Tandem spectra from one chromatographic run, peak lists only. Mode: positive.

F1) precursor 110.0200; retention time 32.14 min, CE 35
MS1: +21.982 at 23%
89.721 999
98.570 160
97.961 34

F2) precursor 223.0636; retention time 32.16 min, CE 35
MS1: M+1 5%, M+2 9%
207.075 999
209.029 96

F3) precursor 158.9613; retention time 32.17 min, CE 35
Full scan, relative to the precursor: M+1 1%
97.073 999
114.974 204
118.084 89
129.032 71
117.072 70
100.997 37

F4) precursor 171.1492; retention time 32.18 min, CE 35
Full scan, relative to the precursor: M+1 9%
153.178 999
130.112 674
150.072 327
156.145 190
128.960 174
111.081 158
135.181 152
154.108 103
101.094 100
143.083 72
139.925 64
114.107 42

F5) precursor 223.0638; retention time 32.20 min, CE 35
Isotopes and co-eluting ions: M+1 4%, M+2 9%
207.073 999
209.027 89

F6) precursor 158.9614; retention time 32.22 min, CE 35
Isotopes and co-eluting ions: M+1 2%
97.020 999
115.002 163
128.957 87
118.029 85
117.080 46
101.065 31

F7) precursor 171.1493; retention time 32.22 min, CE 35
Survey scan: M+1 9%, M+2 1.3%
153.151 999
130.065 733
150.048 377
111.103 258
113.035 179
135.167 168
143.065 133
148.069 87
151.014 83
154.056 52
133.160 37
125.954 34

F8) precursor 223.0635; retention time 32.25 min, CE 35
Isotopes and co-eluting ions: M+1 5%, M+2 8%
207.085 999
209.040 94

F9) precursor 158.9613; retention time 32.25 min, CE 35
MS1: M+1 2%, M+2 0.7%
97.042 999
115.060 200
117.978 78
129.097 72
117.064 59

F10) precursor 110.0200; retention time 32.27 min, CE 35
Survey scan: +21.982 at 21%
89.670 999
98.454 228

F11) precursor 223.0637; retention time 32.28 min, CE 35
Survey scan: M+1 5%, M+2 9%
207.050 999
208.082 196
209.061 97
183.101 41

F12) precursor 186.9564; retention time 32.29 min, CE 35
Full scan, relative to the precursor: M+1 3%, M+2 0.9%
145.958 999
115.002 292
142.974 228
125.007 226
97.065 149
129.069 93
163.971 82

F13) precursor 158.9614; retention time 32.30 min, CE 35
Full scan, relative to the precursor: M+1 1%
97.027 999
115.020 185
128.966 92
118.028 89
101.019 41

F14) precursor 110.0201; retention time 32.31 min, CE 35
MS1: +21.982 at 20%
89.626 999
98.438 274

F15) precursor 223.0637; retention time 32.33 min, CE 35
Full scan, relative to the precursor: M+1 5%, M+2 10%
207.069 999
208.053 197
209.077 98
183.117 31

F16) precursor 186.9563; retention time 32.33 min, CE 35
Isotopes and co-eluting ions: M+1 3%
145.964 999
115.001 275
125.069 251
142.899 241
97.039 173
129.092 97
163.988 86

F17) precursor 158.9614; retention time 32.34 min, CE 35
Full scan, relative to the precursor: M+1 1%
97.051 999
115.097 194
118.073 87
129.025 87
117.104 46
101.053 34
138.103 31

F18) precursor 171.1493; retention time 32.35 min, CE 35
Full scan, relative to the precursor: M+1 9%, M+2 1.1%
72.068 999
153.151 406
130.066 227
161.969 123
129.052 69
143.062 62
150.046 55
156.179 46
141.109 33

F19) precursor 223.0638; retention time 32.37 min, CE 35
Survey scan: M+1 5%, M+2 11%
207.045 999
208.090 194
209.065 98
183.061 35

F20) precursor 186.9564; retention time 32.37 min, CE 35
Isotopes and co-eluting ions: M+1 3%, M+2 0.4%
145.968 999
115.095 299
125.031 235
142.990 221
97.088 163
129.005 94
163.912 88

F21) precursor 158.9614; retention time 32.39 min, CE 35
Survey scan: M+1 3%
97.015 999
115.055 192
118.092 88
128.989 83
117.082 58

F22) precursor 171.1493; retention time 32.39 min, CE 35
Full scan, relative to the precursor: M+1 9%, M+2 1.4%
153.131 999
130.081 751
150.079 258
156.195 211
129.172 177
91.062 47
114.077 34
148.164 33

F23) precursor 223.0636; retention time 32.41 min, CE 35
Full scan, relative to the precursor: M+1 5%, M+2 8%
207.125 999
208.140 188
209.067 85
182.906 39

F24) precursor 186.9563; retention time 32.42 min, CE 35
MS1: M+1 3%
145.967 999
114.975 305
125.069 254
142.908 247
97.051 181
128.995 92
163.996 82

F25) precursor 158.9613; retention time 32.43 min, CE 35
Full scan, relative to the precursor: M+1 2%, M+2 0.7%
97.032 999
114.961 159
129.046 80
118.044 73
117.015 52
101.032 36

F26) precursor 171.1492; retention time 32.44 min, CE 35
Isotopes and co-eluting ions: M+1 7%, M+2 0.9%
130.028 999
153.165 919
135.181 380
125.089 351
129.080 316
111.099 259
150.024 257
143.123 189
156.121 123
97.080 90
147.042 83
113.028 81
154.173 80
126.077 78

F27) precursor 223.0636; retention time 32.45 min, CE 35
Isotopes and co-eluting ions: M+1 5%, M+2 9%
207.061 999
208.069 205
209.051 90
183.095 36

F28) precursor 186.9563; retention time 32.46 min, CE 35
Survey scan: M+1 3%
145.946 999
114.993 303
142.976 244
125.108 234
96.992 149
129.003 89
164.000 77

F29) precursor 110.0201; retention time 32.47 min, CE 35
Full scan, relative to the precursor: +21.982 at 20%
108.131 999
105.855 378
91.906 232
105.121 220

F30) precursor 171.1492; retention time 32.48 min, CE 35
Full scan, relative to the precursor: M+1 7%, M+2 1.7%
129.956 999
150.139 244
110.953 173
143.113 153
125.132 149
73.047 112
135.179 106
141.101 81
114.144 68
115.058 60
148.129 56
154.202 39
145.103 36

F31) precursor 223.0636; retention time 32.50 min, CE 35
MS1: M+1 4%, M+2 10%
207.071 999
208.050 201
209.072 105
182.996 33

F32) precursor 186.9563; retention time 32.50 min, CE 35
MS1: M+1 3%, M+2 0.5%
145.989 999
115.075 289
124.979 238
142.909 225
97.023 155
129.076 83
163.939 81

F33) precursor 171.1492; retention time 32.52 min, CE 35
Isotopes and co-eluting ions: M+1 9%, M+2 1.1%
130.066 999
150.176 595
129.047 236
162.186 130
141.143 84
90.011 82
70.953 50
115.093 44
154.203 43
107.019 39

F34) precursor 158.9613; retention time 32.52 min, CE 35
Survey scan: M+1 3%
97.034 999
115.019 198
118.132 85
117.032 75
129.059 64

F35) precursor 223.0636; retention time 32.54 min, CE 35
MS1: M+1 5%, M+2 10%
207.077 999
208.079 200
209.043 91
182.975 32

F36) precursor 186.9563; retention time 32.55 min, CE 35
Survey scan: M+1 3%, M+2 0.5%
145.980 999
115.003 276
125.066 238
142.999 219
97.050 162
129.091 87
163.988 76

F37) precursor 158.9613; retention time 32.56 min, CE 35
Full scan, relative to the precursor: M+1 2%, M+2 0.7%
97.051 999
115.071 195
117.993 92
128.993 81
117.040 50
101.078 31

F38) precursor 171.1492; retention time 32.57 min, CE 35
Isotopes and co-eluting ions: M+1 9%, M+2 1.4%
153.148 999
130.107 470
134.882 259
143.044 247
57.080 166
162.149 143
128.993 120
127.086 102
150.177 77
154.025 77
139.124 45
150.964 41
148.009 38

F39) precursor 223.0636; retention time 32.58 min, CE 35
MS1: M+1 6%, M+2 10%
207.097 999
208.162 195
209.055 78

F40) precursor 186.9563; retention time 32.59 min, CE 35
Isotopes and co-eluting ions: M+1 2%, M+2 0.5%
145.964 999
115.030 312
142.923 260
125.069 241
97.046 163
128.986 83
163.923 74

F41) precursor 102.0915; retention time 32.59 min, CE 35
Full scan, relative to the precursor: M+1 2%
81.666 999
60.173 680
90.414 332
74.213 148
85.140 51

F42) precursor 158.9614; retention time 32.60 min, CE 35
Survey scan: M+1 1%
97.058 999
115.039 210
118.073 89
129.012 85
117.061 60
100.981 34

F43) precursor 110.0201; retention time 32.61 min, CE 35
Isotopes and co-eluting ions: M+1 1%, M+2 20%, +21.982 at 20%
89.586 999
98.440 265

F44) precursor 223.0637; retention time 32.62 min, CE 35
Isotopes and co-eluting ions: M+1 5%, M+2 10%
207.104 999
208.117 187
209.050 88
182.868 34

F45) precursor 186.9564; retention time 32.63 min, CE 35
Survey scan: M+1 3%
145.963 999
115.005 300
125.099 254
142.997 225
97.028 163
129.089 89
163.928 78

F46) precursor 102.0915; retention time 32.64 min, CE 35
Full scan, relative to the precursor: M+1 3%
81.673 999
60.152 757
90.386 226
74.131 150
85.114 52

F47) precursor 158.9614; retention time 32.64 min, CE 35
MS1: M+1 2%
97.067 999
115.079 163
118.040 78
129.088 70
117.027 58
101.104 34

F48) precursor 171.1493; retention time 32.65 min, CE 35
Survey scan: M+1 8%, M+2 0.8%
153.108 999
130.104 591
150.026 282
143.106 236
135.153 171
156.113 147
141.045 140
95.125 127
115.026 122
127.132 95
113.142 82
154.080 68
99.111 43
142.127 41

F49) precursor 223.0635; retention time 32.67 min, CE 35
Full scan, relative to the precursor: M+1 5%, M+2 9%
207.073 999
208.064 189
209.013 91

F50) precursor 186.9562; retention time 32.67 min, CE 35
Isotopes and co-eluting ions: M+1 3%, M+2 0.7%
145.985 999
114.987 292
125.009 229
143.081 197
97.046 168
129.050 90
163.973 72

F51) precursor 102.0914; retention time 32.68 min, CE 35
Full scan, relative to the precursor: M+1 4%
81.594 999
60.160 519
90.377 327
74.205 87

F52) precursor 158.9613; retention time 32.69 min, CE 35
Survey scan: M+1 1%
97.053 999
115.082 170
129.073 77
118.005 64
117.058 47
101.010 35

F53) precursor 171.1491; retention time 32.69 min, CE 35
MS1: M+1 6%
153.059 999
130.170 659
150.197 291
125.088 136
101.104 126
113.137 119
154.088 116
141.138 91
109.109 86
83.080 82
156.184 77
115.106 59
143.137 49
139.914 47

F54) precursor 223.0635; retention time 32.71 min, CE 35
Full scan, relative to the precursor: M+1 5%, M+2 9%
207.117 999
208.091 181
209.030 98
183.078 34

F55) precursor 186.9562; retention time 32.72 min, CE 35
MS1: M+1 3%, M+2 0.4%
145.916 999
115.012 298
125.020 259
142.964 214
97.069 175
129.074 99
164.073 83

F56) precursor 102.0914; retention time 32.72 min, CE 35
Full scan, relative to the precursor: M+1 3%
89.998 999
98.913 90
70.956 50

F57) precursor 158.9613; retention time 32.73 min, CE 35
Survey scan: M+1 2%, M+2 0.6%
97.052 999
115.107 164
118.074 88
129.027 82
117.087 45
101.054 30

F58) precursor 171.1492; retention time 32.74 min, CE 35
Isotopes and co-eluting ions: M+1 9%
153.184 999
130.108 905
129.137 342
143.093 252
134.955 193
162.079 161
127.148 128
113.061 105
126.074 84
115.056 46
140.858 44
148.916 39

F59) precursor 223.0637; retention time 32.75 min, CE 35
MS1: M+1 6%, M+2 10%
207.097 999
208.068 176
209.045 92

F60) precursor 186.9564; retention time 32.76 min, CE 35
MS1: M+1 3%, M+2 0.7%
145.977 999
114.979 318
124.995 231
143.086 224
97.060 176
129.084 96
163.924 86

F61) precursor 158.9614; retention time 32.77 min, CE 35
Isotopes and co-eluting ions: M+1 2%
97.061 999
115.007 196
117.986 83
129.045 71
117.102 59

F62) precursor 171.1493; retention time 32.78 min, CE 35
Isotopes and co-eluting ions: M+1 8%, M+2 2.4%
89.103 999
72.106 174
153.188 66
130.070 48

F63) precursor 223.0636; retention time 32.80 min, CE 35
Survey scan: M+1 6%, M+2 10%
207.075 999
208.166 197
209.068 75

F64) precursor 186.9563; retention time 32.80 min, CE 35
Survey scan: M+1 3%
146.078 999
114.985 282
142.917 245
124.986 244
97.041 182
129.027 88
163.848 81

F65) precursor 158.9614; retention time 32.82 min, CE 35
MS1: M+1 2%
97.045 999
115.105 184
118.042 89
129.058 81
117.029 48

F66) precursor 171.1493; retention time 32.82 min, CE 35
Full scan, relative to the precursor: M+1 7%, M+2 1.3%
153.187 999
130.108 868
150.041 304
161.941 269
129.122 255
124.971 234
143.122 222
151.110 105
167.811 102
128.132 86
92.024 76
126.017 51
148.073 50
99.080 37

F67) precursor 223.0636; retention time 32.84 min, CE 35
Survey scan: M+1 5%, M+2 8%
207.114 999
208.094 172
209.060 95
182.971 31

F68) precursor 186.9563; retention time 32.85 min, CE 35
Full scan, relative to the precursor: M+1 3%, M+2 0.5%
145.991 999
115.029 308
124.973 230
143.001 220
97.028 170
129.082 91
163.949 88

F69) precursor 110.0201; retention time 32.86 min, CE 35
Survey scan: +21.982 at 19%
89.593 999
98.376 299

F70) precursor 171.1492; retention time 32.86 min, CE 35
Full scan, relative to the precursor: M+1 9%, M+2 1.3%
89.125 999
130.112 39

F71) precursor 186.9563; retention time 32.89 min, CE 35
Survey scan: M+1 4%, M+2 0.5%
145.967 999
115.021 325
125.086 251
143.007 230
97.018 181
129.010 87
163.919 81

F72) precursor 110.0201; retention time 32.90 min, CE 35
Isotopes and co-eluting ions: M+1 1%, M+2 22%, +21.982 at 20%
89.692 999
98.456 166

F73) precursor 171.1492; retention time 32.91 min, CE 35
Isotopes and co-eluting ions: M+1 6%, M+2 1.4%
130.174 999
111.051 607
127.166 289
150.045 258
141.058 116
96.929 102
150.808 72
157.042 60
90.033 60
126.150 39

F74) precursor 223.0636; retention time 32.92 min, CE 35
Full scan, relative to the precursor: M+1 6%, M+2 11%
207.102 999
208.084 173
209.065 90

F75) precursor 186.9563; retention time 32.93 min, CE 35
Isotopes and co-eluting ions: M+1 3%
145.962 999
114.997 308
125.008 233
142.909 231
97.005 161
128.969 91
163.917 80

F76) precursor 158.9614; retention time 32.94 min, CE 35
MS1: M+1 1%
97.026 999
115.026 150
118.093 75
129.060 60
117.077 50
101.087 32

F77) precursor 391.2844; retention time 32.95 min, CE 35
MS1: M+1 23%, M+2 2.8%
149.036 999
167.131 266
279.105 213
342.279 115
341.289 112
259.933 72
373.225 65
359.169 51
328.093 35
356.199 35

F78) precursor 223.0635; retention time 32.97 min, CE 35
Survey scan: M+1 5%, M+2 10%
207.104 999
208.100 186
209.031 103
182.989 38

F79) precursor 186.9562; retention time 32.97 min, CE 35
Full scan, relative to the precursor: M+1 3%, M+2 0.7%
145.938 999
114.992 269
142.930 238
125.043 235
97.058 160
129.000 97
163.956 72

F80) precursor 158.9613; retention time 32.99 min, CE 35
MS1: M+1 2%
97.025 999
115.077 156
129.042 81
118.109 71
117.112 38

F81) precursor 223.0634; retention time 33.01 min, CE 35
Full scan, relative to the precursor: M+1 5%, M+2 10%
207.121 999
208.088 173
209.038 84

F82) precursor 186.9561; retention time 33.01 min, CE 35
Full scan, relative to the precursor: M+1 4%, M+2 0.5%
145.995 999
115.021 274
125.015 260
143.163 174
97.071 158
129.043 96
163.902 93

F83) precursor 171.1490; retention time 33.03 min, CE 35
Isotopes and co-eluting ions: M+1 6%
153.068 999
130.130 413
143.166 213
57.025 146
125.106 120
141.050 89
158.909 58
154.184 50
126.132 39
156.157 37

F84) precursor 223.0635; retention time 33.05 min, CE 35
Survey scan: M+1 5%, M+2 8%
207.099 999
208.110 179
209.107 78
182.912 35

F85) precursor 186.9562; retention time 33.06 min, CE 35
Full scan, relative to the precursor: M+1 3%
145.996 999
114.992 296
124.999 242
143.088 229
97.035 159
163.988 87
129.014 83

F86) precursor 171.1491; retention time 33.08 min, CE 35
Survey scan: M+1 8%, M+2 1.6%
89.106 999
72.093 198
153.100 79
130.052 42

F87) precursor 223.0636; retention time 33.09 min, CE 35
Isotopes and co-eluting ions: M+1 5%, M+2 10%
207.102 999
208.118 193
209.089 86
183.003 31

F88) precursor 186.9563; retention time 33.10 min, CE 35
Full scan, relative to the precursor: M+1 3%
145.991 999
115.002 292
125.016 230
142.955 228
97.085 175
129.003 86
163.981 86

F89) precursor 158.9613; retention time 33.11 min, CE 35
97.043 999
115.003 186
129.069 99
117.983 73
117.004 48

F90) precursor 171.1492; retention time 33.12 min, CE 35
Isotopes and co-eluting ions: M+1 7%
153.010 999
130.089 452
73.052 340
150.148 241
143.185 174
158.848 135
111.144 105
113.085 82
148.180 70
156.068 62
131.047 56
107.132 55
154.035 39
139.072 34

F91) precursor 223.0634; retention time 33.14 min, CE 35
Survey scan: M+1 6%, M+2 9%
207.105 999
208.157 192
209.051 79

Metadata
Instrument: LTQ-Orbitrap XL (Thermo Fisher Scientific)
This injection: a blank or control run
Data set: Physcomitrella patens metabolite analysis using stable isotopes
